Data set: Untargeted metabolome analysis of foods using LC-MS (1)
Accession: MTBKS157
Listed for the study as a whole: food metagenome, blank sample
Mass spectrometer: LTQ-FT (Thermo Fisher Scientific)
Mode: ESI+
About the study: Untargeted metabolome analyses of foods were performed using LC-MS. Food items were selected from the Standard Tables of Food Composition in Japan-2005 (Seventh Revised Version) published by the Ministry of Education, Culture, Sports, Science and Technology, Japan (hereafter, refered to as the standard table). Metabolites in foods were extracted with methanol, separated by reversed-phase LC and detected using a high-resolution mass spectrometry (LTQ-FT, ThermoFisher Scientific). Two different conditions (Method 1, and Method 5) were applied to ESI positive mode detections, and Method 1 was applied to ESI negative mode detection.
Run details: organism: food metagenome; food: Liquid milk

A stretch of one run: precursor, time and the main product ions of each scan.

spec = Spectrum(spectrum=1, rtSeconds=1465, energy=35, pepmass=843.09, productMz=[654.0427], intensity=[100])

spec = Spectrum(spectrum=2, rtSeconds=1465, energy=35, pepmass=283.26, productMz=[85.1161, 106.9195, 120.8318, 151.0063, 168.9497, 177.0408, 225.0567, 237.0515, 241.2189, 253.0604, 256.1931, 265.1025], intensity=[9, 3, 6, 17, 4, 18, 8, 7, 4, 8, 6, 100])

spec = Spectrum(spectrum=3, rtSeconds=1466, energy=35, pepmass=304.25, productMz=[128.9658, 152.9512, 174.0085, 262.9880, 286.1692, 286.9552], intensity=[6, 25, 19, 55, 100, 15])

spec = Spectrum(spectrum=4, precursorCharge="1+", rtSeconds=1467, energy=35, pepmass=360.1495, productMz=[162.9942, 212.0825, 219.9692, 273.7516, 279.2160, 289.0063, 297.2064, 312.8179, 316.2062, 324.9990, 343.0790], intensity=[7, 3, 6, 14, 3, 27, 4, 5, 4, 12, 100])

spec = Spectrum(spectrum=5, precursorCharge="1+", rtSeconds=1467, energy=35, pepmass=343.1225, productMz=[116.0244, 162.9286, 199.0460, 234.9274, 237.0015, 259.7684, 277.2846, 290.0541, 296.7580, 302.0884, 307.7374, 324.9318, 326.2085, 327.0938], intensity=[5, 20, 4, 4, 4, 3, 8, 10, 10, 7, 12, 100, 10, 3])

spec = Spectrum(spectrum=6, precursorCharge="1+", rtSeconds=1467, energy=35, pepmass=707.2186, productMz=[365.2542, 508.7143, 661.1160], intensity=[100, 10, 6])

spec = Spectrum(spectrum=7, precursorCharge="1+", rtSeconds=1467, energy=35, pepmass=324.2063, productMz=[162.8429, 213.1729, 253.1450, 268.1642, 269.2563, 270.9109, 288.8642, 307.0860], intensity=[2, 3, 1, 13, 100, 4, 26, 3])

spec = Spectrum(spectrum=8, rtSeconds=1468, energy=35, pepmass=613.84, productMz=[213.2286, 587.4786], intensity=[80, 100])

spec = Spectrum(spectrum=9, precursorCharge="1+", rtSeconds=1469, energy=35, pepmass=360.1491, productMz=[318.0260, 325.0090, 329.0381, 337.7454, 342.2918, 342.9602, 351.8507], intensity=[9, 38, 19, 26, 37, 100, 6])

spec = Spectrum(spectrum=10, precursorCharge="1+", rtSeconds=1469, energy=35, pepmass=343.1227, productMz=[163.1596, 181.0776, 199.0579, 210.9057, 235.2353, 259.7580, 290.0367, 322.7599, 325.1268, 326.0945], intensity=[11, 55, 12, 14, 7, 11, 12, 13, 100, 21])

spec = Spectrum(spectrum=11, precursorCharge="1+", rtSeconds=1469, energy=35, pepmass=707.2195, productMz=[365.0245, 564.3869], intensity=[100, 9])

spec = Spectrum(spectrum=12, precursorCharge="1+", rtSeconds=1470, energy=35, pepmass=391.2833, productMz=[149.0173, 150.0792, 166.8708, 249.8461, 261.1234, 280.1412, 333.2466, 373.8832, 383.7642], intensity=[100, 35, 48, 20, 47, 70, 48, 17, 46])

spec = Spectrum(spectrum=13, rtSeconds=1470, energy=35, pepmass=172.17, productMz=[96.9588, 110.9833, 114.1113, 115.9371, 126.0422, 130.8320, 153.8132, 160.1653, 162.9627], intensity=[10, 3, 7, 19, 9, 100, 14, 6, 19])

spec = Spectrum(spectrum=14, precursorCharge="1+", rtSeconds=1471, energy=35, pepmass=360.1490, productMz=[210.0274, 270.2959, 285.2823, 295.8610, 300.7752, 324.9373, 328.9721, 337.2994, 342.8309, 345.1405, 351.9266], intensity=[2, 11, 26, 5, 15, 26, 28, 8, 100, 9, 5])

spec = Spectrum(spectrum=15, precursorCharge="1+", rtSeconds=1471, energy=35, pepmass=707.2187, productMz=[365.2460, 602.9764], intensity=[100, 53])

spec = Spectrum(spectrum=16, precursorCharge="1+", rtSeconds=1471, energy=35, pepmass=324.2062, productMz=[144.8590, 157.9434, 167.0813, 224.1496, 253.0107, 269.2694, 271.1536, 288.8985, 307.0081], intensity=[2, 4, 6, 5, 4, 100, 2, 43, 4])

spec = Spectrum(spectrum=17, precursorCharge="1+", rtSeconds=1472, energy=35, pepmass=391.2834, productMz=[112.9075, 148.8659, 150.1562, 166.7953, 167.9191, 261.0682, 278.7386, 279.9683, 302.1019, 334.3417, 347.9168, 351.0446, 371.8145, 375.1309], intensity=[4, 100, 19, 24, 4, 6, 32, 28, 11, 4, 5, 5, 6, 16])

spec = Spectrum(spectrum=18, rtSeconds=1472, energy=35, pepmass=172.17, productMz=[72.0475, 112.9438, 130.8489, 136.9051, 153.8179, 155.1114], intensity=[9, 2, 100, 5, 40, 18])

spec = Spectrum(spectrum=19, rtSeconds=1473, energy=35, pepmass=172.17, productMz=[113.0790, 126.1020, 130.8903, 148.9658, 152.0809, 153.9444], intensity=[19, 9, 100, 6, 8, 47])

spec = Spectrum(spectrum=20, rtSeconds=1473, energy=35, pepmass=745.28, productMz=[333.8515, 580.9538, 604.4980, 620.9442, 696.9689], intensity=[81, 29, 48, 100, 33])

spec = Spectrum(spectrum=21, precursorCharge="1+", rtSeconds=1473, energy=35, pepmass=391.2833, productMz=[114.0383, 149.0256, 149.9052, 166.8817, 168.2064, 260.0523, 278.8875, 279.7149, 292.2625, 331.9261, 332.8164, 348.3670, 362.1240, 374.7640], intensity=[13, 100, 87, 30, 12, 18, 48, 66, 11, 28, 14, 39, 15, 11])

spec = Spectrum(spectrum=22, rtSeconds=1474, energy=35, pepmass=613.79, productMz=[409.2220, 422.0884, 450.3505, 481.0682, 523.5156, 593.0881], intensity=[29, 36, 11, 71, 100, 21])

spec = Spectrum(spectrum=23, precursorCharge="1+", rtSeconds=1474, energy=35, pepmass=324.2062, productMz=[206.9666, 212.1008, 253.1517, 266.1212, 268.2137, 269.1420, 271.0692, 278.9871, 281.1702, 288.8000, 300.2639, 307.1757], intensity=[1, 2, 2, 1, 29, 100, 6, 2, 1, 32, 2, 5])

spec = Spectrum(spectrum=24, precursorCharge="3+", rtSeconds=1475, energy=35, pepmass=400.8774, productMz=[244.7953, 343.2065, 348.3197, 357.2974, 383.4170, 389.1217, 391.2428, 392.3527, 471.6616, 480.4354, 488.4404, 544.5997, 713.4268, 714.5800], intensity=[95, 35, 21, 63, 22, 35, 29, 18, 15, 53, 100, 19, 41, 17])

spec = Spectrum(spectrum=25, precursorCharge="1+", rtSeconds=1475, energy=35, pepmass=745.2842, productMz=[400.0804, 459.0783, 552.9598, 623.8552, 701.5073], intensity=[100, 86, 59, 6, 22])

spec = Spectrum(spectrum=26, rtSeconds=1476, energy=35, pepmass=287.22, productMz=[160.9651, 182.1049, 198.2323, 199.0786, 207.1010, 225.0510, 230.1357, 233.1847, 241.1073, 246.9036, 251.1561, 268.9927, 270.1021, 278.2640], intensity=[16, 17, 26, 82, 17, 43, 21, 16, 55, 31, 29, 100, 22, 36])

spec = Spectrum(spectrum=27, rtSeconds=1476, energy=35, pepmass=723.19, productMz=[314.8370, 322.1024, 621.9312, 625.3851], intensity=[48, 100, 55, 22])

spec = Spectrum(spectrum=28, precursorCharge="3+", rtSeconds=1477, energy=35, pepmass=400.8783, productMz=[244.7578, 307.8842, 343.3517, 348.2253, 357.3094, 389.3831, 391.3810, 471.5133, 480.4919, 488.3660, 489.4534, 544.5904, 713.4352, 714.5274], intensity=[83, 14, 34, 14, 96, 19, 20, 8, 20, 100, 15, 35, 33, 7])

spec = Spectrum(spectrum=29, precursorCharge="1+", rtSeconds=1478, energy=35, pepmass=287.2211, productMz=[186.8890, 191.0096, 264.0251, 269.0032, 269.7042, 271.1026], intensity=[23, 100, 51, 84, 42, 32])

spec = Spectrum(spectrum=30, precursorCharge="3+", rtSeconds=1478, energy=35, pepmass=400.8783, productMz=[244.7165, 308.0642, 343.2667, 343.8914, 348.3011, 357.2405, 471.3568, 480.5494, 488.3710, 489.4464, 535.3391, 544.5089, 713.3882, 714.4764], intensity=[91, 10, 33, 10, 27, 61, 12, 24, 100, 23, 17, 18, 25, 11])

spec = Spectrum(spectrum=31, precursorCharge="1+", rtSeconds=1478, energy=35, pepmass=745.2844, productMz=[709.3472], intensity=[100])

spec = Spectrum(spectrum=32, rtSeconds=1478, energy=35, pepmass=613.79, productMz=[367.3432, 522.5986], intensity=[100, 45])

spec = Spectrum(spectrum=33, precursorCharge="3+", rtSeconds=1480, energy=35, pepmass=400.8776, productMz=[198.5067, 244.7499, 334.8781, 343.3510, 348.2655, 357.3867, 389.3777, 480.3924, 488.4704, 489.3999, 536.5679, 544.4584, 713.5101, 714.8295], intensity=[13, 100, 19, 22, 13, 74, 24, 15, 75, 41, 13, 41, 40, 17])

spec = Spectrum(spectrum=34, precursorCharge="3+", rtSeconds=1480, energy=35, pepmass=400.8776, productMz=[244.6690, 343.2400, 348.3813, 357.3752, 389.3519, 391.3582, 470.3778, 480.5385, 488.3849, 489.4087, 536.1411, 544.6464, 713.4718, 714.5798], intensity=[71, 35, 17, 87, 13, 11, 8, 27, 100, 16, 9, 20, 28, 9])

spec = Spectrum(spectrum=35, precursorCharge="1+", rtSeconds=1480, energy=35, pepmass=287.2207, productMz=[163.0330, 174.9548, 201.2375, 215.0066, 223.1853, 225.1050, 229.0895, 240.9441, 242.1239, 243.2342, 246.0272, 253.0443, 269.1710, 270.1995], intensity=[8, 25, 22, 8, 23, 22, 11, 9, 12, 7, 9, 12, 100, 23])

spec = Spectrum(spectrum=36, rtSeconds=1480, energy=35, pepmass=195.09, productMz=[88.9554, 133.0793, 135.1244, 137.9781, 139.0630, 151.0343, 153.8981, 158.9006, 177.0426, 179.9424], intensity=[2, 10, 2, 100, 2, 5, 9, 1, 15, 1])

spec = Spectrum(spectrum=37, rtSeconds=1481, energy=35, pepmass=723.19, productMz=[524.3195], intensity=[100])

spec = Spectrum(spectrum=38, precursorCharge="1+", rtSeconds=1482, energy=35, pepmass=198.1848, productMz=[78.8710, 82.8952, 83.9899, 85.9599, 92.9057, 95.0947, 100.0936, 107.0333, 124.0741, 138.9414, 155.9554, 163.0269, 179.9297, 180.9868], intensity=[53, 100, 21, 21, 14, 35, 26, 26, 14, 44, 31, 80, 94, 33])

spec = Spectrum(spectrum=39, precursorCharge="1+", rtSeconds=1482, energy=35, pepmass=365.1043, productMz=[203.0825, 245.0937, 274.7492, 293.3603, 305.0605, 306.0136, 323.9412, 347.2222], intensity=[32, 10, 7, 2, 59, 9, 8, 100])

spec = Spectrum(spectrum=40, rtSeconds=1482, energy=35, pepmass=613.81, productMz=[595.4722], intensity=[100])

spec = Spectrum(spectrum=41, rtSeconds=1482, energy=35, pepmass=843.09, productMz=[788.3389], intensity=[100])

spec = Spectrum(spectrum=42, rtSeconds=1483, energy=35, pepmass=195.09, productMz=[88.9921, 109.9985, 133.0805, 137.9498, 151.0545, 163.0842, 177.0919, 178.7960, 180.0438], intensity=[7, 5, 7, 100, 3, 2, 13, 3, 1])

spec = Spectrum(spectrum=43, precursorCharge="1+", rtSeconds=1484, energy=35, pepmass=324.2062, productMz=[212.1200, 268.2097], intensity=[5, 100])

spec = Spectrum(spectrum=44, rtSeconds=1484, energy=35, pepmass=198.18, productMz=[70.9858, 81.0258, 82.9855, 85.8919, 92.9162, 95.0433, 106.9911, 110.8754, 113.9463, 121.0486, 156.9062, 162.9629, 179.9107, 180.8627], intensity=[16, 12, 56, 17, 16, 18, 32, 65, 50, 23, 12, 75, 100, 18])

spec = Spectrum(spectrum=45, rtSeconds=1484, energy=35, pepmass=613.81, productMz=[365.2986, 464.1008, 516.2049], intensity=[17, 100, 48])

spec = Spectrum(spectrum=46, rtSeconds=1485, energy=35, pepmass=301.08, productMz=[168.9633, 259.9723, 283.0829], intensity=[100, 3, 1])

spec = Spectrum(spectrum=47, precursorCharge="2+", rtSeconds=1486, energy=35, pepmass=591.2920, productMz=[223.3232, 235.1551, 332.2695, 379.3933, 431.2711, 474.4378, 518.1617, 524.4003, 531.2751, 582.4448, 583.2686, 803.3325, 850.7009, 914.6378], intensity=[14, 21, 20, 14, 29, 25, 16, 15, 16, 26, 32, 15, 100, 20])

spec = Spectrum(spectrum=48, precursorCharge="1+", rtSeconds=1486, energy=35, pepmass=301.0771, productMz=[169.0255, 222.9988, 270.2393, 283.0512], intensity=[100, 1, 2, 4])

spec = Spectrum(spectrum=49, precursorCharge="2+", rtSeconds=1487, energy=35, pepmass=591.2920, productMz=[251.3196, 332.3051, 411.0967, 424.8281, 445.3495, 509.4316, 543.0905, 573.4633, 582.4938, 803.3592, 850.4911, 851.6408, 914.4895, 915.6084], intensity=[12, 25, 9, 8, 10, 7, 15, 7, 10, 8, 100, 31, 8, 19])

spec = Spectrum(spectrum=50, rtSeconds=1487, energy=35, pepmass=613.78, productMz=[355.1646, 442.4052, 484.4615, 602.2404], intensity=[38, 22, 9, 100])

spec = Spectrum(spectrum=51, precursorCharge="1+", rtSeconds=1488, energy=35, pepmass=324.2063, productMz=[212.0857, 268.1864], intensity=[4, 100])

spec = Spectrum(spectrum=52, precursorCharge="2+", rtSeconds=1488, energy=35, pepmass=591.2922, productMz=[235.0025, 332.2020, 431.5005, 475.0109, 517.9172, 518.5338, 582.3844, 751.4034, 832.5599, 850.5154, 851.6177, 913.2883, 914.4704, 931.5452], intensity=[8, 38, 7, 10, 7, 16, 22, 13, 9, 100, 48, 7, 22, 15])

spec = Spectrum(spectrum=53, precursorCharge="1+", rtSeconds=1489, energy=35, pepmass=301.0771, productMz=[168.9785, 283.0779], intensity=[100, 3])

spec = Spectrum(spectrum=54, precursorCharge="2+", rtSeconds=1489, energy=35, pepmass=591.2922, productMz=[251.1296, 332.2374, 460.9957, 469.0367, 518.2822, 582.2875, 583.3210, 832.3481, 850.4504, 851.6106, 852.7373, 898.5889, 931.3875, 932.4856], intensity=[7, 51, 9, 11, 10, 14, 13, 7, 100, 55, 10, 15, 8, 16])

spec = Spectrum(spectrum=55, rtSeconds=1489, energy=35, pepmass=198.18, productMz=[79.0389, 81.0314, 82.8956, 94.9030, 96.9422, 100.0074, 106.9579, 114.0191, 120.9200, 127.9212, 156.1736, 157.0401, 163.0267, 180.0871], intensity=[32, 31, 71, 54, 100, 34, 89, 20, 56, 67, 22, 44, 73, 71])

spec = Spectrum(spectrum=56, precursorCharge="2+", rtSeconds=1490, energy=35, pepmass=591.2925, productMz=[222.9734, 251.2234, 332.2757, 333.3152, 431.3585, 573.7164, 582.5703, 751.3380, 832.4798, 833.5145, 850.4894, 851.4753, 931.4977, 932.4394], intensity=[8, 7, 30, 6, 14, 8, 24, 10, 6, 7, 100, 30, 32, 8])

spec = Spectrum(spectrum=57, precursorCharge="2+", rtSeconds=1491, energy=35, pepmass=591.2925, productMz=[332.2670, 333.1984, 361.3686, 474.3154, 582.4218, 583.3730, 751.4748, 832.7104, 834.3762, 850.4805, 851.4973, 852.6270, 931.4894, 932.4681], intensity=[51, 11, 6, 9, 32, 9, 9, 9, 8, 100, 37, 8, 17, 7])

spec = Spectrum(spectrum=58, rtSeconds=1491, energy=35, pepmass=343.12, productMz=[116.0135, 132.0425, 139.1216, 168.9388, 253.0098, 271.9537, 289.9808, 300.1839, 301.2887, 322.7475, 324.9729, 326.0971, 328.6914, 332.0515], intensity=[7, 15, 7, 16, 11, 8, 8, 27, 5, 43, 100, 12, 70, 12])

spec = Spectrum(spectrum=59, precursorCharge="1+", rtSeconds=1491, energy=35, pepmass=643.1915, productMz=[343.2421, 461.6562, 590.6182, 624.5992, 625.3492, 626.6445], intensity=[41, 100, 22, 81, 10, 20])

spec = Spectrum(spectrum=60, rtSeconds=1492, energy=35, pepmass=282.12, productMz=[149.9807, 241.0201, 264.3118], intensity=[100, 1, 2])

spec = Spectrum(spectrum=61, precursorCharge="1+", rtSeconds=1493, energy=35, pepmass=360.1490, productMz=[116.1138, 117.9858, 227.9448, 248.9996, 253.0717, 254.1144, 262.2074, 266.3170, 272.1335, 301.2709, 314.1959, 324.8090, 342.7318, 354.9977], intensity=[6, 3, 4, 3, 7, 6, 9, 10, 4, 9, 3, 19, 100, 6])

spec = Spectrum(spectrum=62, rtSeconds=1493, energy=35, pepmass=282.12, productMz=[150.0409, 163.0238, 241.1289, 251.2923, 272.7203], intensity=[100, 1, 2, 1, 2])

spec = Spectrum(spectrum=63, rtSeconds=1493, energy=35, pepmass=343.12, productMz=[149.1203, 164.8298, 177.2118, 181.1208, 198.9007, 235.2421, 244.1589, 270.9570, 288.8597, 297.1713, 325.0184, 325.8998, 328.9427, 330.3870], intensity=[7, 16, 5, 7, 7, 6, 14, 17, 19, 7, 100, 57, 92, 12])

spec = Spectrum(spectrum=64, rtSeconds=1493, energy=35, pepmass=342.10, productMz=[126.9519, 240.2577, 246.9184, 271.2609, 288.8007, 306.7014, 319.9250, 324.9886], intensity=[9, 9, 2, 4, 74, 9, 14, 100])

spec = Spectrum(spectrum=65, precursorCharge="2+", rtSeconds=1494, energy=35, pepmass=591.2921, productMz=[253.1541, 332.5073, 333.2087, 432.3786, 468.8454, 518.5620, 527.4699, 565.4896, 583.0939, 583.8367, 851.0724, 851.7440, 915.3432, 932.8743], intensity=[25, 37, 28, 23, 29, 73, 50, 40, 48, 20, 66, 100, 32, 24])

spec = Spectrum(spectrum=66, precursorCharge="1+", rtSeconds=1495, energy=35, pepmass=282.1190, productMz=[150.0266, 246.1666, 264.1202], intensity=[100, 2, 3])

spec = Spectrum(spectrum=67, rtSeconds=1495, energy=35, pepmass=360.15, productMz=[247.1045, 258.2148, 300.3046, 325.2111, 341.7353, 342.8512], intensity=[10, 3, 6, 3, 2, 100])

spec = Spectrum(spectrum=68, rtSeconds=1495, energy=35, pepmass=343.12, productMz=[110.0897, 116.0404, 180.9043, 231.2395, 289.8549, 290.7542, 297.3126, 301.9397, 324.9199, 325.9829, 327.7257], intensity=[7, 7, 13, 9, 16, 58, 16, 8, 100, 54, 10])

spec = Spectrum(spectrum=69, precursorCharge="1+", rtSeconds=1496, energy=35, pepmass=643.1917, productMz=[249.1828, 301.3381, 325.0298, 484.7925, 598.2704, 625.1834], intensity=[100, 93, 41, 52, 86, 92])

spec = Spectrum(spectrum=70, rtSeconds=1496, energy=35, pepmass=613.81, productMz=[355.2031, 411.1439, 493.0168, 530.2189, 568.4638], intensity=[41, 30, 51, 100, 22])

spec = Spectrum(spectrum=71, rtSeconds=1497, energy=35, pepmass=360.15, productMz=[106.9499, 262.2239, 324.8409, 329.1943, 340.1177, 342.3813, 342.9969], intensity=[3, 12, 11, 9, 4, 36, 100])

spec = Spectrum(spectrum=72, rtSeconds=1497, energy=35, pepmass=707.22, productMz=[365.1287, 514.4338, 540.9972, 545.1839, 609.0211, 669.9407, 676.6942], intensity=[100, 31, 16, 5, 28, 5, 19])

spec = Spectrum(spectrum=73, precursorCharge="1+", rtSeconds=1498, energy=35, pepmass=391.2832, productMz=[149.0583, 150.0066, 166.8661, 167.8871, 261.8480, 279.0614, 280.3079, 348.9190, 374.0419, 381.9467], intensity=[100, 99, 17, 6, 18, 53, 12, 37, 53, 57])

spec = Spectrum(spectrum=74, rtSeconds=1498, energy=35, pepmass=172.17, productMz=[98.9492, 113.0352, 130.0480, 131.0177, 155.1650], intensity=[11, 3, 4, 100, 8])

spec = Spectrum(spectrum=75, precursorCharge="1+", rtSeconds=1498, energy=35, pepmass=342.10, productMz=[254.1936, 306.8533, 324.8580, 332.9713], intensity=[12, 14, 76, 100])

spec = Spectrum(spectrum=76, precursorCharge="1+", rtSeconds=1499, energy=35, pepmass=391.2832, productMz=[117.1176, 149.1104, 150.1590, 168.0966, 261.7632, 280.1799, 351.0519], intensity=[21, 100, 96, 90, 43, 57, 37])

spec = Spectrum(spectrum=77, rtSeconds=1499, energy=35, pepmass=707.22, productMz=[365.0726, 622.6586, 648.7723, 666.7891], intensity=[100, 17, 8, 14])

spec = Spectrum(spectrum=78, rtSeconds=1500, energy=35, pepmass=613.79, productMz=[343.2721, 379.0120, 401.0256, 479.0569, 516.3161, 518.0644, 553.1653, 557.1021, 597.2298], intensity=[21, 49, 13, 15, 10, 14, 7, 100, 12])

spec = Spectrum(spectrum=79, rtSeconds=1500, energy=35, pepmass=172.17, productMz=[126.1463, 128.7739, 130.9395, 154.0994], intensity=[100, 39, 63, 74])

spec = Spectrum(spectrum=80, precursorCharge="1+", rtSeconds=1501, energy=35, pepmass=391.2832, productMz=[149.0206, 168.0801, 261.2633, 279.3094, 279.9458, 351.0961], intensity=[38, 11, 35, 31, 100, 24])

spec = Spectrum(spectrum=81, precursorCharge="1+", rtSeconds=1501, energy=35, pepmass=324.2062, productMz=[212.0362, 213.1923, 243.0514, 253.2140, 258.8564, 268.1306, 269.1588, 271.0557, 278.8835, 288.8510, 307.0133], intensity=[2, 2, 1, 1, 3, 32, 100, 10, 2, 23, 3])

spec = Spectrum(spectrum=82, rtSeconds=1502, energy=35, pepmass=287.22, productMz=[142.8687, 172.0955, 186.9246, 209.1134, 225.0283, 226.9292, 229.1591, 241.0363, 242.1990, 243.0399, 251.1925, 253.2231, 269.1030, 270.1006], intensity=[5, 9, 5, 5, 22, 45, 6, 12, 7, 6, 7, 12, 100, 26])

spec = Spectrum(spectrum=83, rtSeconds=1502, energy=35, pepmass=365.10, productMz=[154.9522, 196.9891, 203.1806, 242.0200, 269.2214, 293.7666, 305.0874, 317.0049, 333.2556, 347.2080, 348.2495], intensity=[10, 6, 4, 3, 3, 8, 100, 8, 9, 28, 7])

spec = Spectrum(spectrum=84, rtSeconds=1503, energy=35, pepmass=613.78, productMz=[314.2688, 357.8104, 419.1901, 436.4156, 479.2220, 480.7643, 482.1406, 523.6154, 555.1842, 556.5258, 604.8574], intensity=[50, 38, 62, 23, 21, 24, 73, 66, 21, 27, 100])

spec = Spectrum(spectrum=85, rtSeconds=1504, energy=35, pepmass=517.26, productMz=[243.2857, 258.1291, 283.1177, 326.1646, 343.2264, 353.0928, 371.1652, 381.2479, 389.0584, 397.1883, 451.0822, 456.2167, 482.4796, 499.4981], intensity=[3, 17, 2, 3, 24, 8, 100, 6, 12, 5, 3, 3, 7, 6])

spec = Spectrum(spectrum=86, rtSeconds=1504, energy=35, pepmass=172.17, productMz=[89.9917, 102.8549, 108.9024, 130.9192, 140.9275, 154.0964, 154.8829], intensity=[10, 9, 6, 100, 16, 18, 5])

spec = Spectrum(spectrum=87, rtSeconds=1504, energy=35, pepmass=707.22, productMz=[365.1752, 530.3463, 586.0430, 660.5112, 663.3627], intensity=[100, 6, 3, 8, 11])

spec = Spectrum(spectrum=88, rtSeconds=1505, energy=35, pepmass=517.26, productMz=[243.0371, 258.0607, 260.1816, 300.2205, 325.2265, 326.3587, 343.2536, 353.1470, 371.2195, 398.9727, 411.3886, 419.2795, 441.8760, 499.4211], intensity=[9, 9, 6, 2, 3, 5, 41, 3, 100, 2, 4, 2, 3, 16])

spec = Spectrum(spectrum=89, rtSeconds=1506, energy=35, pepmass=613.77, productMz=[258.2374, 433.3245, 494.3986, 595.2402], intensity=[42, 100, 96, 73])

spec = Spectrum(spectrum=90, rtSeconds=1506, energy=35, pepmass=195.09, productMz=[88.9972, 118.8563, 136.0595, 138.0299, 139.1455, 153.9993, 177.1542], intensity=[5, 4, 2, 100, 2, 10, 21])

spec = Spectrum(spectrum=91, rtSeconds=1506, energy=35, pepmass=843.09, productMz=[231.2772, 542.8424, 648.7408, 739.1737, 793.3117], intensity=[100, 98, 49, 24, 100])
